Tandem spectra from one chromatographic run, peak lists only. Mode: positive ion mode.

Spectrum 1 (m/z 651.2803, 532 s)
{309.237 : 7%; 313.273 : 7%; 369.185 : 9%; 491.247 : 8%; 492.250 : 16%; 501.222 : 12%; 505.257 : 7%; 506.259 : 11%; 518.245 : 8%; 535.225 : 6%; 536.247 : 6%; 550.258 : 50%; 551.261 : 26%; 552.263 : 6%; 563.227 : 14%; 564.236 : 8%; 565.264 : 7%; 651.281 : 100%}

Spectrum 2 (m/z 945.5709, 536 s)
{257.066 : 9%; 309.243 : 11%; 313.271 : 37%; 314.274 : 9%; 319.100 : 9%; 347.094 : 17%; 363.089 : 26%; 463.145 : 22%; 467.370 : 11%; 468.368 : 8%; 547.227 : 12%; 557.325 : 9%; 585.328 : 8%; 659.357 : 21%; 660.364 : 9%; 731.387 : 10%; 759.415 : 10%; 945.574 : 100%}

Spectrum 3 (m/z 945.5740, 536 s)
{201.039 : 9%; 227.055 : 12%; 309.246 : 11%; 313.275 : 20%; 314.277 : 11%; 347.096 : 18%; 359.093 : 9%; 363.091 : 35%; 405.136 : 9%; 463.143 : 27%; 468.379 : 9%; 535.171 : 10%; 547.235 : 21%; 619.253 : 9%; 659.360 : 16%; 731.373 : 24%; 759.410 : 9%; 945.575 : 100%}

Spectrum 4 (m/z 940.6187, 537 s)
{165.164 : 8%; 229.143 : 14%; 239.235 : 8%; 283.208 : 8%; 309.241 : 17%; 313.273 : 100%; 314.278 : 23%; 325.237 : 8%; 347.091 : 13%; 363.089 : 8%; 373.189 : 35%; 463.139 : 8%; 467.372 : 44%; 547.468 : 10%; 549.474 : 8%; 605.230 : 10%; 659.354 : 8%; 940.621 : 13%}

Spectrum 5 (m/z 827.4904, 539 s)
{243.085 : 10%; 307.224 : 7%; 313.273 : 8%; 315.103 : 12%; 329.119 : 7%; 491.262 : 16%; 492.267 : 9%; 493.279 : 10%; 494.282 : 8%; 523.246 : 9%; 565.294 : 7%; 659.340 : 40%; 660.341 : 20%; 661.350 : 16%; 701.384 : 10%; 809.472 : 7%; 825.472 : 13%; 827.488 : 100%}

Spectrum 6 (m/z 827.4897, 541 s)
{301.091 : 10%; 315.105 : 17%; 329.118 : 13%; 343.133 : 18%; 491.261 : 22%; 493.273 : 25%; 509.231 : 11%; 545.304 : 12%; 617.332 : 13%; 659.336 : 18%; 660.346 : 11%; 661.354 : 28%; 662.360 : 13%; 727.401 : 22%; 728.407 : 10%; 809.472 : 11%; 825.462 : 10%; 827.488 : 100%}

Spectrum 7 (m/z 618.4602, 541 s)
{125.990 : 24%; 248.981 : 22%; 269.933 : 27%; 289.941 : 36%; 329.963 : 21%; 331.954 : 20%; 336.945 : 21%; 351.960 : 35%; 352.953 : 24%; 393.975 : 41%; 413.977 : 35%; 455.986 : 29%; 475.993 : 27%; 477.980 : 48%; 478.992 : 23%; 540.004 : 71%; 558.014 : 34%; 618.462 : 100%}

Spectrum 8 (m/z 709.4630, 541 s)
{229.145 : 13%; 313.276 : 22%; 314.275 : 5%; 467.364 : 10%; 481.387 : 6%; 694.338 : 6%; 705.511 : 8%; 707.408 : 8%; 709.464 : 100%}

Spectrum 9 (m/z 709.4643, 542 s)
{127.041 : 5%; 229.143 : 5%; 313.269 : 9%; 314.273 : 5%; 451.159 : 7%; 467.372 : 5%; 667.413 : 4%; 706.454 : 5%; 709.463 : 100%}

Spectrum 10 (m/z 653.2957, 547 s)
{421.234 : 5%; 465.228 : 29%; 466.227 : 14%; 479.240 : 5%; 480.248 : 20%; 481.256 : 9%; 492.209 : 5%; 503.245 : 7%; 504.241 : 5%; 565.138 : 5%; 565.244 : 66%; 566.248 : 25%; 567.250 : 6%; 568.243 : 5%; 580.257 : 5%; 621.269 : 6%; 651.279 : 6%; 653.297 : 100%}

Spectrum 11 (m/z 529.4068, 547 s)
{254.096 : 9%; 529.408 : 100%}

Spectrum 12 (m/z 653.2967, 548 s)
{465.228 : 20%; 466.231 : 4%; 480.250 : 4%; 481.249 : 6%; 492.212 : 2%; 503.243 : 11%; 504.246 : 4%; 521.257 : 10%; 537.246 : 3%; 547.230 : 3%; 548.237 : 3%; 565.245 : 57%; 566.247 : 23%; 567.248 : 4%; 580.266 : 4%; 621.261 : 4%; 651.288 : 3%; 653.296 : 100%}

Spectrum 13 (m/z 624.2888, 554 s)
{422.245 : 7%; 459.214 : 8%; 476.225 : 8%; 477.225 : 8%; 503.247 : 8%; 513.229 : 8%; 535.272 : 11%; 540.006 : 9%; 545.254 : 100%; 546.257 : 34%; 547.263 : 9%; 564.269 : 8%; 573.249 : 33%; 574.252 : 12%; 605.275 : 26%; 606.278 : 14%; 622.029 : 71%; 624.289 : 72%}

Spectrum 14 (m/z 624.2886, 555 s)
{245.936 : 4%; 331.961 : 7%; 393.966 : 9%; 455.989 : 5%; 460.222 : 7%; 475.994 : 6%; 486.199 : 7%; 503.239 : 6%; 531.234 : 4%; 536.271 : 6%; 540.008 : 7%; 545.254 : 32%; 546.255 : 7%; 558.012 : 9%; 573.253 : 16%; 605.276 : 11%; 622.028 : 100%; 624.289 : 36%}

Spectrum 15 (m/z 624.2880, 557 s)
{267.939 : 4%; 274.935 : 4%; 331.956 : 5%; 351.958 : 6%; 393.969 : 8%; 413.975 : 5%; 455.987 : 6%; 475.990 : 5%; 477.991 : 8%; 531.241 : 4%; 540.002 : 8%; 545.253 : 11%; 546.262 : 5%; 558.009 : 4%; 573.245 : 5%; 605.276 : 10%; 622.028 : 100%; 624.288 : 12%}

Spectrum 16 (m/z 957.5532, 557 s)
{202.171 : 3%; 267.213 : 3%; 285.221 : 5%; 309.240 : 17%; 310.248 : 12%; 313.272 : 4%; 347.092 : 3%; 405.138 : 3%; 611.468 : 5%; 612.469 : 8%; 613.480 : 3%; 629.489 : 4%; 655.328 : 19%; 656.328 : 5%; 657.342 : 4%; 705.345 : 8%; 795.504 : 6%; 957.550 : 100%}

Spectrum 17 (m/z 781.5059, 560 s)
{97.030 : 9%; 185.044 : 11%; 301.091 : 17%; 311.254 : 9%; 373.109 : 8%; 374.115 : 10%; 385.179 : 12%; 386.194 : 9%; 415.161 : 10%; 495.294 : 26%; 496.295 : 11%; 497.303 : 9%; 567.306 : 16%; 569.325 : 10%; 637.388 : 12%; 708.439 : 8%; 779.490 : 24%; 781.505 : 100%}

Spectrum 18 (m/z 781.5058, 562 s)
{184.035 : 14%; 185.043 : 25%; 201.035 : 15%; 243.083 : 10%; 301.089 : 29%; 311.254 : 12%; 373.108 : 22%; 375.249 : 13%; 385.180 : 14%; 429.171 : 25%; 495.292 : 20%; 496.292 : 15%; 554.301 : 11%; 567.314 : 17%; 568.314 : 18%; 581.326 : 13%; 779.495 : 50%; 781.503 : 100%}

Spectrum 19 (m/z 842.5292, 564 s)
{155.108 : 10%; 217.195 : 11%; 240.237 : 10%; 283.205 : 9%; 309.242 : 36%; 313.274 : 100%; 314.277 : 16%; 467.372 : 40%; 468.379 : 19%; 535.257 : 11%; 539.290 : 13%; 547.472 : 16%; 587.466 : 29%; 588.463 : 9%; 808.522 : 27%; 809.522 : 9%; 810.527 : 11%; 813.480 : 32%}

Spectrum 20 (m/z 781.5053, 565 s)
{243.085 : 7%; 311.254 : 10%; 373.106 : 8%; 423.193 : 7%; 425.177 : 9%; 495.295 : 24%; 496.293 : 9%; 497.306 : 13%; 637.391 : 13%; 638.397 : 7%; 677.414 : 7%; 679.402 : 69%; 680.404 : 27%; 681.406 : 21%; 719.430 : 41%; 720.430 : 13%; 779.488 : 43%; 781.505 : 100%}

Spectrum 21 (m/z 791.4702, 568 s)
{119.087 : 5%; 121.100 : 6%; 243.083 : 5%; 305.211 : 6%; 309.242 : 9%; 311.259 : 12%; 313.274 : 16%; 314.273 : 9%; 331.287 : 5%; 467.374 : 6%; 489.244 : 29%; 490.249 : 10%; 539.289 : 18%; 540.289 : 5%; 543.288 : 22%; 544.311 : 5%; 789.500 : 9%; 791.471 : 100%}

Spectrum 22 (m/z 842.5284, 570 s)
{109.103 : 13%; 217.196 : 15%; 229.142 : 14%; 235.204 : 19%; 239.240 : 22%; 309.241 : 28%; 310.245 : 14%; 313.272 : 100%; 314.276 : 29%; 325.235 : 14%; 467.371 : 36%; 539.285 : 22%; 547.471 : 20%; 587.466 : 19%; 808.522 : 28%; 809.522 : 36%; 813.480 : 53%; 829.474 : 16%}

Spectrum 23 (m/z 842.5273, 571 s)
{229.142 : 15%; 235.205 : 13%; 239.235 : 16%; 249.004 : 9%; 309.244 : 22%; 313.275 : 100%; 314.280 : 14%; 349.235 : 9%; 467.371 : 32%; 468.375 : 10%; 539.292 : 16%; 547.468 : 17%; 587.461 : 20%; 808.523 : 24%; 809.518 : 16%; 810.515 : 13%; 813.481 : 35%; 829.474 : 10%}

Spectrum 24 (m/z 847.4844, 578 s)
{313.277 : 22%; 314.281 : 12%; 349.232 : 24%; 353.266 : 17%; 587.465 : 100%; 588.466 : 53%; 589.472 : 11%; 603.458 : 19%; 604.464 : 13%; 635.411 : 13%; 715.368 : 16%; 813.477 : 82%; 814.479 : 57%; 815.482 : 14%; 829.474 : 33%; 830.474 : 17%; 831.482 : 15%; 847.484 : 18%}

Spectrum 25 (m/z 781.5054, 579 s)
{185.042 : 12%; 301.088 : 8%; 373.108 : 8%; 425.173 : 9%; 497.304 : 7%; 498.307 : 7%; 569.328 : 15%; 625.404 : 7%; 639.367 : 14%; 640.377 : 12%; 679.413 : 9%; 682.436 : 10%; 721.450 : 32%; 722.456 : 16%; 763.495 : 9%; 765.485 : 7%; 779.487 : 22%; 781.504 : 100%}

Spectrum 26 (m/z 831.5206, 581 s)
{243.090 : 9%; 291.191 : 13%; 311.261 : 15%; 315.104 : 13%; 365.227 : 12%; 495.291 : 29%; 496.297 : 9%; 603.461 : 29%; 623.348 : 8%; 661.394 : 33%; 662.388 : 15%; 701.426 : 10%; 743.435 : 38%; 744.436 : 20%; 813.482 : 11%; 814.506 : 8%; 829.481 : 31%; 831.521 : 100%}

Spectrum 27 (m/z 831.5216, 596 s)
{291.192 : 9%; 301.088 : 21%; 313.273 : 12%; 315.109 : 11%; 387.133 : 9%; 497.308 : 56%; 569.328 : 11%; 603.457 : 24%; 663.408 : 28%; 664.399 : 28%; 703.438 : 16%; 704.441 : 14%; 705.451 : 12%; 745.442 : 26%; 746.457 : 10%; 785.475 : 10%; 829.474 : 23%; 831.520 : 100%}

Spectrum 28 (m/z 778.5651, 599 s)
{123.114 : 8%; 161.131 : 6%; 235.206 : 7%; 239.235 : 8%; 301.088 : 6%; 309.243 : 26%; 313.273 : 100%; 314.278 : 21%; 373.108 : 10%; 373.185 : 9%; 467.372 : 27%; 468.378 : 15%; 497.302 : 6%; 547.472 : 16%; 548.475 : 7%; 565.476 : 8%; 569.331 : 10%; 778.567 : 14%}

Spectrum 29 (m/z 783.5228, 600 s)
{181.048 : 6%; 185.042 : 17%; 301.088 : 28%; 313.273 : 8%; 314.277 : 8%; 315.103 : 9%; 373.109 : 23%; 377.267 : 7%; 385.183 : 19%; 386.190 : 7%; 415.155 : 6%; 457.203 : 7%; 497.308 : 26%; 527.287 : 6%; 569.329 : 26%; 583.343 : 10%; 611.376 : 7%; 783.522 : 100%}

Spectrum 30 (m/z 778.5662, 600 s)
{109.102 : 7%; 229.146 : 12%; 235.204 : 9%; 239.236 : 12%; 283.202 : 5%; 301.088 : 9%; 309.243 : 27%; 310.246 : 10%; 313.273 : 100%; 314.276 : 20%; 373.184 : 8%; 467.374 : 36%; 468.372 : 12%; 547.470 : 13%; 565.478 : 7%; 611.412 : 10%; 612.420 : 7%; 778.567 : 8%}

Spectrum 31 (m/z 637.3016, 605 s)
{133.089 : 31%; 177.113 : 13%; 333.235 : 14%; 341.337 : 19%; 478.237 : 13%; 486.230 : 12%; 535.446 : 15%; 559.264 : 35%; 560.278 : 15%; 561.275 : 12%; 564.276 : 12%; 578.287 : 40%; 579.301 : 12%; 618.416 : 18%; 619.288 : 15%; 623.503 : 80%; 624.519 : 18%; 637.301 : 100%}

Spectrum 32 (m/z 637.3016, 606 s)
{177.114 : 9%; 253.283 : 9%; 435.216 : 8%; 463.213 : 21%; 464.212 : 7%; 549.309 : 8%; 559.262 : 7%; 561.285 : 11%; 562.284 : 10%; 578.286 : 30%; 579.290 : 12%; 580.294 : 12%; 619.297 : 8%; 621.292 : 9%; 623.505 : 36%; 624.508 : 11%; 635.460 : 8%; 637.301 : 100%}

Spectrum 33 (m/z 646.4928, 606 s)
{161.119 : 5%; 254.099 : 4%; 260.236 : 5%; 559.276 : 5%; 580.430 : 6%; 646.492 : 100%}

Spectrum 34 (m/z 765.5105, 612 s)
{175.132 : 4%; 307.226 : 4%; 309.236 : 3%; 311.256 : 4%; 313.273 : 6%; 374.989 : 3%; 375.247 : 4%; 433.277 : 4%; 467.383 : 4%; 497.302 : 8%; 505.331 : 3%; 509.275 : 4%; 549.357 : 4%; 585.441 : 3%; 765.508 : 100%}

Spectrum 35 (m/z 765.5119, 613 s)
{109.103 : 3%; 239.240 : 3%; 240.241 : 3%; 243.087 : 4%; 291.193 : 8%; 292.193 : 3%; 292.241 : 3%; 313.272 : 5%; 314.288 : 4%; 497.308 : 25%; 498.314 : 8%; 499.312 : 3%; 509.269 : 10%; 510.276 : 2%; 537.323 : 3%; 549.359 : 3%; 603.461 : 2%; 765.511 : 100%}

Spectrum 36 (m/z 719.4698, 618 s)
{135.117 : 5%; 185.045 : 5%; 234.196 : 5%; 243.087 : 6%; 285.240 : 8%; 469.276 : 18%; 470.276 : 5%; 471.274 : 5%; 491.264 : 19%; 492.268 : 6%; 518.426 : 6%; 717.145 : 4%; 719.470 : 100%}

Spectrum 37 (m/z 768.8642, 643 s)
{202.167 : 11%; 257.202 : 10%; 267.203 : 15%; 285.242 : 100%; 309.241 : 11%; 359.261 : 12%; 360.245 : 9%; 389.254 : 10%; 447.292 : 12%; 469.276 : 13%; 491.320 : 9%; 543.289 : 11%; 569.438 : 9%; 570.467 : 10%; 587.466 : 22%; 588.460 : 17%; 651.432 : 9%; 766.551 : 13%}

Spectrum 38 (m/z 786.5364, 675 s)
{123.090 : 9%; 124.088 : 100%; 125.085 : 19%; 126.069 : 8%; 126.105 : 6%; 175.129 : 6%; 285.245 : 12%; 296.184 : 5%; 433.267 : 7%; 445.288 : 7%; 459.201 : 5%; 491.320 : 6%; 561.449 : 8%; 644.419 : 6%; 652.421 : 6%; 665.446 : 6%; 681.444 : 6%; 686.429 : 5%}

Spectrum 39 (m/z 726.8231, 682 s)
{186.123 : 5%; 469.266 : 3%; 496.290 : 4%; 497.302 : 6%; 505.342 : 5%; 549.355 : 6%; 674.460 : 3%; 680.462 : 4%; 685.435 : 100%; 686.437 : 54%; 687.437 : 22%; 723.499 : 26%; 724.505 : 23%}

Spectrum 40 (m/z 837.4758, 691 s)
{161.116 : 5%; 175.134 : 6%; 186.124 : 7%; 270.990 : 6%; 299.190 : 4%; 331.217 : 5%; 491.324 : 4%; 535.339 : 5%; 581.242 : 11%; 583.252 : 27%; 584.253 : 12%; 585.265 : 4%; 593.388 : 4%; 596.407 : 4%; 709.467 : 5%; 835.459 : 38%; 835.557 : 15%; 837.476 : 100%}

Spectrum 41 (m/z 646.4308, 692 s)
{125.938 : 5%; 506.335 : 3%; 626.433 : 4%; 643.415 : 15%; 643.471 : 4%; 644.428 : 100%; 646.430 : 10%}

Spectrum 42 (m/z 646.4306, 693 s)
{125.935 : 6%; 373.246 : 3%; 642.413 : 5%; 643.416 : 10%; 644.430 : 100%; 646.430 : 11%}

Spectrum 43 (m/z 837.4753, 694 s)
{99.081 : 7%; 162.100 : 6%; 270.983 : 5%; 295.198 : 6%; 329.026 : 5%; 433.277 : 6%; 579.217 : 5%; 581.235 : 17%; 582.249 : 6%; 583.249 : 22%; 584.252 : 7%; 585.255 : 4%; 607.398 : 7%; 644.449 : 6%; 651.435 : 5%; 835.458 : 32%; 835.552 : 7%; 837.474 : 100%}

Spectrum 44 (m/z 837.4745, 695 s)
{161.116 : 9%; 175.129 : 8%; 179.111 : 8%; 201.154 : 8%; 233.179 : 8%; 330.029 : 8%; 521.343 : 10%; 535.337 : 9%; 547.354 : 17%; 581.235 : 35%; 583.251 : 35%; 584.259 : 16%; 585.245 : 8%; 644.428 : 9%; 651.432 : 9%; 665.433 : 9%; 835.457 : 16%; 837.475 : 100%}

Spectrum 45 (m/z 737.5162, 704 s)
{97.028 : 10%; 174.125 : 6%; 175.131 : 11%; 225.221 : 10%; 388.239 : 9%; 418.163 : 6%; 431.272 : 8%; 447.289 : 9%; 473.310 : 7%; 483.292 : 13%; 491.322 : 7%; 495.293 : 18%; 497.304 : 7%; 549.360 : 7%; 607.409 : 7%; 656.383 : 8%; 665.453 : 9%; 737.514 : 100%}

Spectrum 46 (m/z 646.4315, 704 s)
{125.936 : 6%; 643.403 : 4%; 644.429 : 100%; 644.553 : 4%; 646.434 : 17%}

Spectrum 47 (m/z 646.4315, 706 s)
{125.934 : 3%; 644.430 : 100%; 646.431 : 11%}

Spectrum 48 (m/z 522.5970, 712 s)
{522.598 : 100%}

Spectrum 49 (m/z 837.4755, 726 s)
{161.113 : 1%; 270.984 : 5%; 288.994 : 2%; 299.195 : 3%; 301.210 : 2%; 329.028 : 5%; 335.257 : 2%; 479.302 : 3%; 581.235 : 17%; 582.237 : 7%; 583.251 : 26%; 584.255 : 9%; 585.246 : 3%; 695.443 : 1%; 835.466 : 2%; 835.545 : 2%; 837.475 : 100%}

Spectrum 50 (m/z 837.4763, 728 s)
{270.985 : 5%; 299.197 : 5%; 301.214 : 3%; 313.268 : 3%; 329.031 : 4%; 481.319 : 3%; 497.305 : 3%; 551.490 : 2%; 581.236 : 20%; 582.237 : 3%; 583.251 : 28%; 583.364 : 2%; 584.253 : 7%; 585.252 : 4%; 751.527 : 3%; 752.534 : 5%; 781.524 : 2%; 837.474 : 100%}

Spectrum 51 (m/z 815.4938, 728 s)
{157.100 : 7%; 186.124 : 7%; 230.994 : 8%; 249.002 : 10%; 341.049 : 9%; 351.255 : 18%; 353.265 : 14%; 495.295 : 6%; 497.308 : 8%; 589.481 : 41%; 590.485 : 30%; 591.488 : 8%; 665.452 : 7%; 723.492 : 10%; 751.534 : 34%; 752.538 : 8%; 812.457 : 6%; 815.493 : 100%}

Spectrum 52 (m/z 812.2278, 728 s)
{237.220 : 12%; 277.201 : 12%; 311.256 : 24%; 312.264 : 14%; 313.273 : 46%; 314.273 : 13%; 351.250 : 17%; 353.269 : 19%; 549.357 : 14%; 550.487 : 14%; 577.273 : 20%; 589.479 : 100%; 589.550 : 13%; 590.481 : 26%; 724.491 : 13%; 751.523 : 14%; 752.542 : 24%; 810.536 : 24%}

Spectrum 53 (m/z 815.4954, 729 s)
{259.080 : 10%; 311.251 : 9%; 313.276 : 13%; 324.223 : 8%; 335.255 : 9%; 351.250 : 18%; 419.248 : 8%; 495.291 : 8%; 497.311 : 16%; 577.255 : 8%; 589.478 : 38%; 590.485 : 23%; 751.533 : 58%; 752.534 : 12%; 813.465 : 10%; 813.554 : 10%; 813.883 : 10%; 815.496 : 100%}

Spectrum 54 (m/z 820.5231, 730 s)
{173.112 : 5%; 281.053 : 7%; 299.069 : 5%; 313.282 : 7%; 352.253 : 5%; 495.298 : 10%; 496.294 : 5%; 497.308 : 21%; 590.480 : 13%; 751.531 : 100%; 752.536 : 45%; 752.684 : 6%; 753.534 : 10%; 773.501 : 8%; 774.521 : 7%; 816.501 : 12%; 817.503 : 8%; 818.492 : 7%}

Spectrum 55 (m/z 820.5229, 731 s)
{166.069 : 5%; 203.056 : 9%; 313.268 : 5%; 495.291 : 8%; 496.305 : 6%; 497.312 : 24%; 589.478 : 12%; 590.481 : 15%; 594.396 : 5%; 678.467 : 8%; 751.532 : 100%; 751.690 : 9%; 752.536 : 59%; 753.535 : 20%; 754.541 : 9%; 816.510 : 9%; 817.512 : 13%; 818.502 : 6%}

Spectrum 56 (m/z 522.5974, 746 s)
{520.585 : 3%; 522.599 : 100%}

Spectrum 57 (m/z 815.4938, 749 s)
{212.980 : 5%; 230.991 : 8%; 249.004 : 5%; 311.260 : 7%; 313.270 : 7%; 314.278 : 6%; 333.236 : 5%; 351.251 : 26%; 352.251 : 6%; 353.266 : 17%; 354.274 : 6%; 393.259 : 5%; 589.479 : 100%; 590.480 : 38%; 591.486 : 9%; 631.490 : 5%; 811.451 : 5%; 815.494 : 99%}

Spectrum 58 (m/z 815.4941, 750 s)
{230.995 : 9%; 249.002 : 5%; 311.256 : 8%; 313.270 : 7%; 314.278 : 5%; 333.239 : 4%; 341.042 : 4%; 351.251 : 26%; 352.250 : 7%; 353.265 : 19%; 354.267 : 5%; 577.264 : 5%; 579.277 : 4%; 589.479 : 65%; 590.483 : 27%; 591.482 : 7%; 813.891 : 4%; 815.495 : 100%}

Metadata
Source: Cyanobacteria
Mass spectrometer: maXis
Study: Cyanobacteria Plate 32 33 34
Accession: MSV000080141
